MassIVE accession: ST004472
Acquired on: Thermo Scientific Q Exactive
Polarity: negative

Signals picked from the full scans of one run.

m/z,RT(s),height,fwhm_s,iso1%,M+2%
163.040,685,4.4e5,26,10,-
322.078,685,1.5e5,20,-,-
314.011,685,4.3e4,20,-,-
180.144,687,3.6e5,16,-,-
459.109,687,8.9e4,20,27,-
236.024,687,8.6e4,24,-,-
360.038,687,6.8e4,22,-,-
399.087,687,5.4e4,20,-,-
193.911,687,5.2e4,78,-,-
338.056,688,3.2e5,20,14,-
180.143,688,2.8e5,6,-,-
420.059,688,1.0e5,22,19,-
124.984,688,8.6e4,68,-,-
278.043,688,7.2e4,33,-,-
443.131,688,4.6e4,17,-,-
141.070,689,1.3e5,16,-,-
77.015,689,1.1e5,11,-,-
263.073,689,1.1e5,29,-,-
217.104,689,9.0e4,14,-,-
130.040,689,8.5e4,13,-,-
236.992,689,7.3e4,44,-,-
127.001,691,8.5e4,68,-,-
158.939,691,7.6e4,27,-,-
374.992,691,7.4e4,13,-,-
314.946,691,7.0e4,30,-,-
359.015,691,5.4e4,33,-,-
541.111,691,4.3e4,20,-,-
404.081,691,4.1e4,20,-,-
156.991,692,4.5e5,75,-,-
202.026,692,4.0e5,41,16,-
234.976,692,1.9e5,42,-,-
299.006,692,1.8e5,38,-,-
344.073,692,1.1e5,24,-,-
283.029,692,1.0e5,39,-,-
236.971,692,7.4e4,42,-,-
115.004,692,5.1e4,18,-,-
92.975,694,2.2e5,59,-,-
220.996,694,1.7e5,38,-,-
134.047,694,1.4e5,116,-,-
122.025,694,5.3e4,58,-,-
76.012,694,5.1e4,108,-,-
213.013,694,5.0e4,16,-,-
88.004,695,1.2e5,16,-,-
141.071,695,9.6e4,11,-,-
94.972,695,7.2e4,75,-,-
215.129,695,5.9e4,7,-,-
116.111,697,4.0e5,10,-,-
146.046,697,3.1e5,7,-,-
281.039,697,2.6e5,10,-,-
132.982,697,2.3e5,17,-,-
116.035,697,2.0e5,8,-,-
237.091,697,1.2e5,7,-,-
90.971,697,1.0e5,10,-,-
383.138,697,9.1e4,6,-,-
380.163,697,8.1e4,8,-,-
112.104,697,7.0e4,7,-,-
181.014,697,6.6e4,6,-,-
199.097,697,5.9e4,18,-,-
130.051,697,5.6e4,8,-,-
399.117,697,5.1e4,6,-,-
200.059,697,4.8e4,7,-,-
313.931,697,4.3e4,6,-,-
254.170,698,4.2e5,8,-,-
108.022,698,1.7e5,8,-,-
263.016,698,1.4e5,7,-,-
134.061,698,1.3e5,10,-,-
182.057,698,1.3e5,6,-,-
495.229,698,1.3e5,7,-,-
201.113,698,1.1e5,7,-,-
501.216,698,9.6e4,8,-,-
223.025,698,9.4e4,6,-,-
221.066,698,9.3e4,7,-,-
393.130,698,9.1e4,6,-,-
156.121,698,8.3e4,8,-,-
109.029,698,7.3e4,10,-,-
354.032,698,5.9e4,6,-,-
426.073,698,5.7e4,6,-,-
228.088,698,5.5e4,8,-,-
229.007,698,5.2e4,8,-,-
141.030,698,4.4e4,15,-,-
187.072,698,4.4e4,6,-,-
208.985,699,3.4e5,7,-,-
126.019,699,3.3e5,13,-,-
334.137,699,2.6e5,8,-,-
232.038,699,2.5e5,8,-,-
211.000,699,2.2e5,41,-,-
221.951,699,2.0e5,10,-,-
327.063,699,1.6e5,7,-,-
360.153,699,1.5e5,8,-,-
432.084,699,1.5e5,8,-,-
132.030,699,1.4e5,7,-,-
108.029,699,1.2e5,14,-,-
94.030,699,1.2e5,11,-,-
79.957,699,1.0e5,10,-,-
136.007,699,9.6e4,7,-,-
336.134,699,8.0e4,8,-,-
152.071,699,8.0e4,8,-,-
112.937,699,7.8e4,8,-,-
182.009,699,7.8e4,7,-,-
234.035,699,6.6e4,8,-,-
183.974,699,6.0e4,7,-,-
122.024,699,5.7e4,11,-,-
414.129,699,5.5e4,28,-,-
425.007,699,5.4e4,10,-,-
107.050,699,4.9e4,28,-,-
213.985,699,4.3e4,6,-,-
199.055,701,3.2e5,23,-,-
393.086,701,2.6e5,10,-,-
116.058,701,2.1e5,8,-,-
111.020,701,1.9e5,30,-,-
313.119,701,1.4e5,10,-,-
482.123,701,1.4e5,6,-,-
236.105,701,1.3e5,20,-,-
116.084,701,1.2e5,13,-,-
81.046,701,1.1e5,8,-,-
180.145,701,1.1e5,13,-,-
181.966,701,9.5e4,7,-,-
247.990,701,9.0e4,25,-,-
190.039,701,8.6e4,18,-,-
82.030,701,7.5e4,17,-,-
116.087,701,6.6e4,14,-,-
72.009,701,6.5e4,112,-,-
560.165,701,6.4e4,7,-,-
116.049,701,6.3e4,17,-,-
125.035,701,6.2e4,10,-,-
180.041,701,6.0e4,8,-,-
442.086,701,5.9e4,6,-,-
251.097,701,5.9e4,11,-,-
297.146,701,5.4e4,7,-,-
284.947,701,4.3e4,8,-,-
73.029,702,4.5e5,92,-,-
281.108,702,3.3e5,11,-,-
202.048,702,3.2e5,36,11,-
117.116,702,1.6e5,10,-,-
319.127,702,1.4e5,13,-,-
349.091,702,1.3e5,10,-,-
103.004,702,1.3e5,17,-,-
99.926,702,1.2e5,21,-,-
95.980,702,1.1e5,27,-,-
224.165,702,1.1e5,28,-,-
356.171,702,1.1e5,24,-,-
225.051,702,1.0e5,11,-,-
395.083,702,9.8e4,7,-,-
398.124,702,9.6e4,31,-,-
212.835,702,9.3e4,13,-,-
351.087,702,7.3e4,7,-,-
214.833,702,7.3e4,15,-,-
157.050,702,7.2e4,43,-,-
315.141,702,6.9e4,4,-,-
294.029,702,6.8e4,8,-,-
112.040,702,6.7e4,27,-,-
129.019,702,5.2e4,14,-,-
221.800,702,5.1e4,18,-,-
309.101,702,5.0e4,10,-,-
123.858,702,4.8e4,23,-,-
110.025,702,4.4e4,21,-,-
177.030,702,4.4e4,24,-,-
250.145,702,4.3e4,79,-,-
309.171,702,4.2e4,11,-,-
233.150,704,2.5e5,8,-,-
156.064,704,2.3e5,14,-,-
76.970,704,1.8e5,30,-,-
258.083,704,1.5e5,17,-,-
292.034,704,1.3e5,13,-,-
155.082,704,1.3e5,10,-,-
415.068,704,1.2e5,8,-,-
236.096,704,1.0e5,15,-,-
242.052,704,9.6e4,14,-,-
100.933,704,7.9e4,11,-,-
121.014,704,7.0e4,13,-,-
170.082,704,6.7e4,18,-,-
103.957,704,6.3e4,20,-,-
118.051,704,6.0e4,13,-,-
260.007,704,5.9e4,14,-,-
263.083,704,5.5e4,10,-,-
146.082,704,5.4e4,8,-,-
132.045,704,4.1e4,27,-,-
379.112,705,3.4e5,7,-,-
254.106,705,2.2e5,11,-,-
315.113,705,1.3e5,8,-,-
232.050,705,1.2e5,18,-,-
214.049,705,1.1e5,11,-,-
192.061,705,1.0e5,8,-,-
221.155,705,9.9e4,18,-,-
256.236,705,9.5e4,28,-,-
200.054,705,8.9e4,15,-,-
120.016,705,8.3e4,24,-,-
320.028,705,7.6e4,10,-,-
120.020,705,7.4e4,27,-,-
352.093,705,7.3e4,7,-,-
425.123,705,6.9e4,18,-,-
331.119,705,6.6e4,10,-,-
205.004,705,6.3e4,11,-,-
180.030,705,5.8e4,30,-,-
302.155,705,5.5e4,13,-,-
96.977,705,5.5e4,30,-,-
401.130,705,5.3e4,11,-,-
185.082,705,5.1e4,17,-,-
341.109,705,4.7e4,11,-,-
218.103,705,4.3e4,18,-,-
274.061,706,2.3e5,17,-,-
135.895,706,2.1e5,27,-,-
215.033,706,1.3e5,14,-,-
148.040,706,1.3e5,23,-,-
238.067,706,1.1e5,16,-,-
114.056,706,9.4e4,21,-,-
132.900,706,9.2e4,28,-,-
215.997,706,8.0e4,15,-,-
179.056,706,6.6e4,20,-,-
289.108,706,5.5e4,13,-,-
534.151,706,5.4e4,11,-,-
236.064,706,5.0e4,10,-,-
119.976,706,4.8e4,17,-,-
217.030,706,4.6e4,13,-,-
352.213,706,4.5e4,13,-,-
225.124,706,4.2e4,112,-,-
171.066,708,2.3e5,13,-,-
174.030,708,2.1e5,14,-,-
92.928,708,1.6e5,17,-,-
157.098,708,1.3e5,13,-,-
173.056,708,1.3e5,7,-,-
94.925,708,1.0e5,20,-,-
173.004,708,8.0e4,21,-,-
176.027,708,7.5e4,14,-,-
139.043,708,6.9e4,14,-,-
164.035,708,6.8e4,25,-,-
280.078,708,6.3e4,14,-,-
220.971,708,6.1e4,21,-,-
118.072,708,5.6e4,10,-,-
215.837,709,9.0e4,41,-,-
235.181,709,7.5e4,17,-,-
168.066,709,6.9e4,21,-,-
137.892,709,6.4e4,24,-,-
175.001,709,4.3e4,8,-,-
225.015,711,2.8e5,20,-,-
222.015,711,1.8e5,31,-,-
232.979,711,7.0e4,20,-,-
210.016,711,6.0e4,33,-,-
252.978,711,5.4e4,24,-,-
262.028,711,4.7e4,16,-,-
166.014,712,1.1e5,24,-,-
209.934,712,5.6e4,13,-,-
159.066,712,5.4e4,30,-,-
101.981,712,5.0e4,17,-,-
80.917,712,4.9e4,34,-,-
255.026,712,4.4e4,17,-,-
176.983,712,4.3e4,16,-,-
293.016,712,4.3e4,21,-,-
172.958,713,4.4e5,26,-,-
154.947,713,2.5e5,24,-,-
119.947,713,2.5e5,24,-,-
210.931,713,1.7e5,20,-,-
250.981,713,1.6e5,28,-,-
183.005,713,1.0e5,21,-,-
286.912,715,7.3e4,13,-,-
96.009,715,6.8e4,137,-,-
122.025,715,5.6e4,27,-,-
165.019,716,3.3e5,13,9,-
139.999,716,5.8e4,10,-,-
188.905,716,5.7e4,21,-,-
193.911,716,4.9e4,24,-,-
278.000,718,2.7e5,30,-,-
181.009,718,1.3e5,16,-,-
313.931,718,9.3e4,12,-,-
195.906,718,8.7e4,24,-,-
201.049,718,7.4e4,19,-,-
272.883,718,5.9e4,13,-,-
99.006,719,2.6e5,33,-,-
236.953,719,1.7e5,21,-,-
196.994,719,1.5e5,30,-,-
204.970,719,7.2e4,20,-,-
246.981,719,6.0e4,27,-,-
232.925,719,5.0e4,13,-,-
187.097,721,1.3e5,10,-,-
143.991,721,7.6e4,17,-,-
320.047,721,6.0e4,12,-,-
347.141,722,1.3e5,7,-,-
140.964,722,6.7e4,16,-,-
116.032,724,4.0e5,10,-,-
348.140,724,3.6e5,11,11,-
285.001,725,1.8e5,10,-,-
116.972,725,1.8e5,24,-,-
283.141,725,8.6e4,14,-,-
118.969,725,6.8e4,31,-,-
192.958,725,4.4e4,16,-,-
74.999,726,1.9e5,4,-,-
312.988,726,1.3e5,22,-,-
207.058,726,8.0e4,10,-,-
143.023,728,3.4e5,45,-,-
116.111,728,1.7e5,10,-,-
145.030,728,1.0e5,11,-,-
331.097,728,5.8e4,8,-,-
534.223,728,5.2e4,10,-,-
330.114,728,4.2e4,20,-,-
87.027,729,4.1e5,6,-,-
470.228,729,3.6e5,13,-,-
77.015,729,1.5e5,38,-,-
160.089,729,1.5e5,16,-,-
219.010,729,1.3e5,7,-,-
475.133,729,9.6e4,11,-,-
289.050,729,8.6e4,11,-,-
267.000,729,7.0e4,24,-,-
240.155,729,5.4e4,13,-,-
118.927,729,4.3e4,42,-,-
222.057,731,1.2e5,28,-,-
469.224,731,6.2e4,11,-,-
273.103,731,6.0e4,17,-,-
158.033,731,5.9e4,11,-,-
128.004,731,4.6e4,13,-,-
221.015,731,4.4e4,18,-,-
76.039,732,4.2e5,6,-,-
196.061,732,3.7e5,32,-,-
334.127,732,2.5e5,22,-,-
156.027,732,2.1e5,21,-,-
367.153,732,1.9e5,25,-,-
158.939,732,1.2e5,17,-,-
249.069,732,1.1e5,20,-,-
484.243,732,7.9e4,24,-,-
196.025,732,5.7e4,11,-,-
543.192,732,5.1e4,17,-,-
232.013,732,5.0e4,11,-,-
281.037,732,5.0e4,11,-,-
261.083,732,4.8e4,29,-,-
200.087,732,4.8e4,18,-,-
377.079,732,4.7e4,13,-,-
72.993,733,4.1e5,25,-,-
401.115,733,1.9e5,21,-,-
326.097,733,6.8e4,8,-,-
227.005,733,5.5e4,27,-,-
121.014,733,5.4e4,10,-,-
225.054,735,2.8e5,24,-,-
248.196,735,1.8e5,26,-,-
301.152,735,1.5e5,17,-,-
174.037,735,9.7e4,24,-,-
270.092,735,9.3e4,22,-,-
212.835,735,6.2e4,29,-,-
215.033,736,2.9e5,28,-,-
185.154,736,2.3e5,24,-,-
156.078,736,7.4e4,6,-,-
258.073,736,6.5e4,12,-,-
331.182,736,6.5e4,19,-,-
246.065,736,6.3e4,34,-,-
89.069,736,6.3e4,12,-,-
130.041,738,2.0e5,21,-,-
76.028,738,1.7e5,19,-,-
413.116,738,1.7e5,24,-,-
277.087,738,1.4e5,26,-,-
200.020,738,1.3e5,7,-,-
402.108,738,1.2e5,14,-,-
85.029,738,1.0e5,7,-,-
402.161,738,9.6e4,11,-,-
138.056,738,9.1e4,11,-,-
106.041,738,8.6e4,11,-,-
185.029,738,8.3e4,10,-,-
124.052,738,8.2e4,17,-,-
215.015,738,6.0e4,8,-,-
118.000,739,4.5e5,12,-,-
123.004,739,4.0e5,10,-,-
167.134,739,3.7e5,8,-,-
166.996,739,3.4e5,12,-,-
479.259,739,3.3e5,29,34,-
105.072,739,3.3e5,8,-,-
77.015,739,3.2e5,10,-,-
149.113,739,2.9e5,17,-,-
105.003,739,2.8e5,10,-,-
184.152,739,2.6e5,11,-,-
371.386,739,2.5e5,15,-,-
365.140,739,2.4e5,18,-,-
219.046,739,2.3e5,26,-,-
370.929,739,2.2e5,7,-,-
148.996,739,2.2e5,12,-,-
223.155,739,2.1e5,13,-,-
365.146,739,2.0e5,22,-,-
107.042,739,1.8e5,25,-,-
228.082,739,1.6e5,22,-,-
129.092,739,1.5e5,173,-,-
350.155,739,1.4e5,18,-,-
116.031,739,1.4e5,12,-,-
116.025,739,1.2e5,10,-,-
382.145,739,1.2e5,20,-,-
201.071,739,1.2e5,33,-,-
373.125,739,1.2e5,15,-,-
308.129,739,9.6e4,10,-,-
244.215,739,9.5e4,19,-,-
243.971,739,8.8e4,21,-,-
379.379,739,8.5e4,18,-,-
90.046,739,8.2e4,11,-,-
154.123,739,8.2e4,10,-,-
107.053,739,8.1e4,6,-,-
130.134,739,7.4e4,15,-,-
251.097,739,7.4e4,11,-,-
154.001,739,5.0e4,14,-,-
369.153,740,4.0e5,18,-,-
281.108,740,3.0e5,25,-,-
71.013,740,2.2e5,18,-,-
217.030,740,1.5e5,25,-,-
275.108,740,1.4e5,24,-,-
242.087,740,1.2e5,6,-,-
136.024,740,1.2e5,19,-,-
307.113,740,1.2e5,17,-,-
